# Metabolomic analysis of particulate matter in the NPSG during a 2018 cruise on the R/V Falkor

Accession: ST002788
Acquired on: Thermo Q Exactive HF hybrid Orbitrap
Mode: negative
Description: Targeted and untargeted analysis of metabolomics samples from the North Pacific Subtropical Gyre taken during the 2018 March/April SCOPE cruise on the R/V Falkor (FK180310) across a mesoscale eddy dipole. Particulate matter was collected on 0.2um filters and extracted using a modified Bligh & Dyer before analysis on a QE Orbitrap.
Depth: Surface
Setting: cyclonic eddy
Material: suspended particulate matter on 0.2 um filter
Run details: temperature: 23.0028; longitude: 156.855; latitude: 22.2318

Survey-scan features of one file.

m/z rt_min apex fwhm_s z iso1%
94.004 19.19 2.8e5 7 - -
69.008 19.19 2.8e5 7 - -
138.030 19.19 2.4e5 20 - -
84.008 19.19 2.1e5 10 - -
127.050 19.19 1.9e5 28 - -
123.019 19.19 1.7e5 21 - -
98.035 19.19 1.6e5 11 - -
300.894 19.19 1.4e5 34 - -
292.906 19.19 1.3e5 27 - -
250.920 19.19 1.2e5 19 - -
151.062 19.19 1.0e5 11 - -
289.130 19.19 1.0e5 29 - -
79.029 19.19 8.2e4 8 - -
60.974 19.20 1.8e5 32 - -
147.030 19.20 1.1e5 28 - -
350.869 19.20 7.9e4 8 - -
406.858 19.22 1.3e5 11 - -
259.920 19.22 1.0e5 8 - -
95.024 19.23 5.3e5 14 - -
345.888 19.23 1.8e5 8 - -
353.876 19.23 1.6e5 13 - -
72.992 19.23 1.3e5 8 - -
395.861 19.23 8.4e4 8 - -
130.040 19.25 6.9e5 9 - -
93.008 19.25 4.8e5 9 - -
123.055 19.25 4.5e5 17 - -
162.066 19.25 4.5e5 10 - -
119.024 19.25 3.3e5 9 - -
177.077 19.25 3.2e5 9 - -
135.055 19.25 2.8e5 4 - -
146.035 19.25 2.6e5 9 - -
89.013 19.25 2.1e5 17 - -
191.093 19.25 1.9e5 9 - -
210.078 19.25 1.6e5 18 - -
89.023 19.25 1.5e5 21 - -
183.067 19.25 1.5e5 24 - -
151.050 19.25 1.4e5 11 - -
164.082 19.25 1.4e5 11 - -
158.046 19.25 1.3e5 9 - -
378.873 19.25 1.0e5 11 - -
